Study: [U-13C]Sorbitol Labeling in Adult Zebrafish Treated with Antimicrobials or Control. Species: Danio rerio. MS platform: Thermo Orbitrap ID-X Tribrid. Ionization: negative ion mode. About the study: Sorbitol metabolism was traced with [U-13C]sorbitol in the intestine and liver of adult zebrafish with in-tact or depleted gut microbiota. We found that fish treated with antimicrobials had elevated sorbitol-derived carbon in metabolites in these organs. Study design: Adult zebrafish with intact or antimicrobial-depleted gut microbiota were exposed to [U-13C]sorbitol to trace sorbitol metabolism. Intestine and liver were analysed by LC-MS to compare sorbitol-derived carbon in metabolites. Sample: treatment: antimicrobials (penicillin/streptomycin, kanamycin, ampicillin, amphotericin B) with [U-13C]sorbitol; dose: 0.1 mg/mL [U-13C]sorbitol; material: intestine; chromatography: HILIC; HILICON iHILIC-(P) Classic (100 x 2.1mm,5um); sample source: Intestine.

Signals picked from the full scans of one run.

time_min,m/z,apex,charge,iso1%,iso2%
1.24,442.183,5.6e3,-,-,-
1.24,450.268,5.5e3,-,-,-
1.24,697.504,5.3e3,-,-,-
1.24,116.934,3.7e3,-,-,-
1.25,386.237,4.0e4,1,33,-
1.25,322.177,2.3e4,-,-,-
1.25,394.206,1.9e4,-,-,-
1.25,358.242,1.5e4,-,-,-
1.25,671.466,1.2e4,-,-,-
1.25,374.237,1.1e4,-,-,-
1.25,341.306,1.0e4,-,-,-
1.25,589.415,9.5e3,-,-,-
1.25,475.379,8.3e3,-,-,-
1.25,396.221,8.0e3,-,-,-
1.25,680.555,7.2e3,-,-,-
1.25,263.132,7.1e3,-,-,-
1.25,524.305,6.5e4,1,38,-
1.25,409.236,3.1e4,-,-,-
1.25,390.231,2.3e4,1,25,-
1.25,412.253,2.0e4,-,-,-
1.25,299.259,2.0e4,-,-,-
1.25,365.342,1.8e4,-,-,-
1.25,522.289,1.6e4,-,-,-
1.25,489.395,1.1e4,-,-,-
1.25,367.358,1.1e4,-,-,-
1.25,429.374,1.1e4,-,-,-
1.25,390.268,9.2e3,-,-,-
1.25,325.312,8.8e3,-,-,-
1.25,317.249,8.6e3,-,-,-
1.25,649.505,7.3e3,-,-,-
1.25,187.097,4.3e3,-,-,-
1.26,331.264,1.1e5,1,28,-
1.26,655.473,7.0e4,1,42,-
1.26,355.264,5.8e4,1,32,-
1.26,337.311,5.4e4,1,21,-
1.26,311.295,3.9e4,-,-,-
1.26,463.307,2.5e4,-,-,-
1.26,445.369,1.7e4,-,-,-
1.26,438.294,1.5e4,-,-,-
1.26,346.206,1.4e4,-,-,-
1.26,259.064,1.3e4,-,-,-
1.26,280.124,1.2e4,-,-,-
1.26,348.221,7.4e3,-,-,-
1.26,327.484,7.2e3,-,-,-
1.26,493.263,7.2e3,-,-,-
1.26,82.313,7.0e3,-,-,-
1.26,425.210,6.9e3,-,-,-
1.26,82.312,6.4e3,-,-,-
1.27,362.237,7.2e4,1,19,-
1.27,406.206,7.2e4,1,28,-
1.27,363.209,6.1e4,1,34,23
1.27,360.221,5.0e4,1,20,-
1.27,81.809,4.2e4,-,-,-
1.27,328.225,4.2e4,-,-,-
1.27,315.233,3.6e4,1,34,-
1.27,382.206,3.6e4,1,30,-
1.27,607.473,3.4e4,1,53,-
1.27,432.221,3.2e4,1,27,-
1.27,173.423,3.1e4,-,-,-
1.27,297.280,3.0e4,-,-,-
1.27,81.808,3.0e4,-,-,-
1.27,497.295,2.7e4,-,-,-
1.27,410.237,2.5e4,-,-,-
1.27,443.337,2.2e4,-,-,-
1.27,339.327,1.9e4,-,-,-
1.27,629.457,1.8e4,1,41,-
1.27,657.489,1.6e4,-,-,-
1.27,559.331,1.6e4,1,53,-
1.27,82.060,1.4e4,-,-,-
1.27,631.473,1.3e4,-,-,-
1.27,495.279,1.3e4,-,-,-
1.27,452.247,1.2e4,-,-,-
1.27,171.102,1.2e4,-,-,-
1.27,372.221,1.2e4,-,-,-
1.27,384.221,1.2e4,-,-,-
1.27,606.410,9.1e3,-,-,-
1.27,284.240,7.7e3,-,-,-
1.27,78.959,7.1e3,-,-,-
1.27,75.808,4.9e3,-,-,-
1.27,380.190,8.6e4,1,24,-
1.27,321.243,5.4e4,1,24,-
1.27,358.206,5.3e4,1,25,-
1.27,344.190,5.2e4,1,16,-
1.27,356.190,4.3e4,1,23,-
1.27,423.221,3.2e4,-,-,-
1.27,328.248,2.9e4,-,-,-
1.27,609.489,1.8e4,1,37,-
1.27,331.121,1.6e4,-,-,-
1.27,334.205,1.6e4,-,-,-
1.27,583.473,1.5e4,-,-,-
1.27,191.180,1.5e4,-,-,-
1.27,445.353,1.4e4,-,-,-
1.27,401.291,1.4e4,-,-,-
1.27,376.159,1.2e4,-,-,-
1.27,611.505,9.9e3,-,-,-
1.27,70.313,9.7e3,-,-,-
1.27,271.227,9.3e3,-,-,-
1.27,361.235,9.0e3,-,-,-
1.27,377.237,8.8e3,-,-,-
1.27,70.312,8.6e3,-,-,-
1.27,441.322,8.4e3,-,-,-
1.27,81.934,8.3e3,-,-,-
1.27,359.245,7.9e3,-,-,-
1.27,431.338,7.9e3,-,-,-
1.27,657.509,7.6e3,-,-,-
1.27,114.936,5.8e3,-,-,-
1.27,432.278,5.0e3,-,-,-
1.28,267.233,8.0e4,1,19,-
1.28,437.291,5.6e4,-,-,-
1.28,173.424,3.2e4,-,-,-
1.28,352.135,3.1e4,-,-,-
1.28,69.809,2.4e4,-,-,-
1.28,411.275,2.4e4,-,-,-
1.28,367.213,2.2e4,-,-,-
1.28,295.264,2.2e4,-,-,-
1.28,265.217,2.2e4,-,-,-
1.28,69.808,1.8e4,-,-,-
1.28,233.154,1.7e4,-,-,-
1.28,331.178,1.7e4,-,-,-
1.28,341.269,1.5e4,-,-,-
1.28,209.085,1.5e4,-,-,-
1.28,375.220,1.4e4,-,-,-
1.28,331.122,1.4e4,-,-,-
1.28,239.059,1.3e4,-,-,-
1.28,439.306,1.3e4,-,-,-
1.28,335.259,1.2e4,-,-,-
1.28,75.452,1.1e4,-,-,-
1.28,82.059,1.0e4,-,-,-
1.28,353.161,9.4e3,-,-,-
1.28,464.310,8.9e3,-,-,-
1.28,101.025,8.4e3,-,-,-
1.28,151.043,8.0e3,-,-,-
1.28,293.249,7.8e3,-,-,-
1.28,351.220,7.8e3,-,-,-
1.28,325.218,7.1e3,-,-,-
1.28,75.305,5.5e3,-,-,-
1.29,416.022,1.2e5,1,8,-
1.29,499.310,8.3e4,1,29,-
1.29,435.275,5.1e4,1,30,20
1.29,275.201,4.7e4,1,20,-
1.29,387.275,3.7e4,1,26,-
1.29,378.174,3.0e4,-,-,-
1.29,318.174,2.7e4,1,19,-
1.29,375.275,2.5e4,-,-,-
1.29,403.306,2.3e4,-,-,-
1.29,605.407,2.3e4,-,-,-
1.29,265.149,1.4e4,-,-,-
1.29,339.254,1.3e4,-,-,-
1.29,412.343,1.3e4,-,-,-
1.29,396.348,1.1e4,-,-,-
1.29,341.179,8.4e3,-,-,-
1.29,75.305,8.3e3,-,-,-
1.29,563.505,6.4e3,-,-,-
1.30,305.179,4.8e4,1,23,-
1.30,473.218,4.5e4,1,36,-
1.30,257.139,2.2e4,-,-,-
1.30,315.254,2.0e4,-,-,-
1.30,361.259,1.9e4,-,-,-
1.30,561.489,1.4e4,-,-,-
1.30,225.149,1.4e4,-,-,-
1.30,386.181,7.5e3,-,-,-
1.30,295.155,7.3e3,-,-,-
1.30,251.201,8.5e4,1,15,-
1.30,330.174,6.8e4,-,-,-
1.30,249.186,2.8e4,-,-,-
1.30,559.473,1.9e4,-,-,-
1.30,297.243,1.1e4,-,-,-
1.30,428.247,1.1e4,-,-,-
1.30,295.228,1.1e4,-,-,-
1.30,342.174,9.9e3,-,-,-
1.30,242.176,6.5e3,-,-,-
1.31,195.139,5.1e4,1,19,-
1.31,450.232,4.9e4,-,-,-
1.31,247.170,2.3e4,-,-,-
1.31,381.194,1.5e4,-,-,-
1.31,535.473,1.3e4,-,-,-
1.31,385.259,1.2e4,-,-,-
1.31,311.186,1.1e4,-,-,-
1.31,412.216,8.8e3,-,-,-
1.31,306.174,8.0e3,-,-,-
1.31,287.095,7.2e3,-,-,-
1.31,634.541,6.2e3,-,-,-
1.32,384.185,1.2e5,1,19,-
1.32,285.207,1.8e4,-,-,-
1.32,404.247,1.6e4,-,-,-
1.32,392.247,7.5e3,-,-,-
1.32,317.212,7.2e3,-,-,-
1.32,330.138,3.6e4,-,-,-
1.32,426.232,1.5e4,-,-,-
1.32,303.145,1.3e4,-,-,-
1.32,316.158,1.1e4,-,-,-
1.32,129.056,4.3e3,-,-,-
1.33,352.159,4.2e4,-,-,-
1.33,211.133,2.6e4,-,-,-
1.33,249.153,8.4e3,-,-,-
1.34,213.186,1.1e5,1,11,-
1.34,277.181,4.8e4,1,18,-
1.34,890.591,2.6e4,1,54,-
1.34,313.148,2.1e4,-,-,-
1.34,292.159,1.6e4,-,-,-
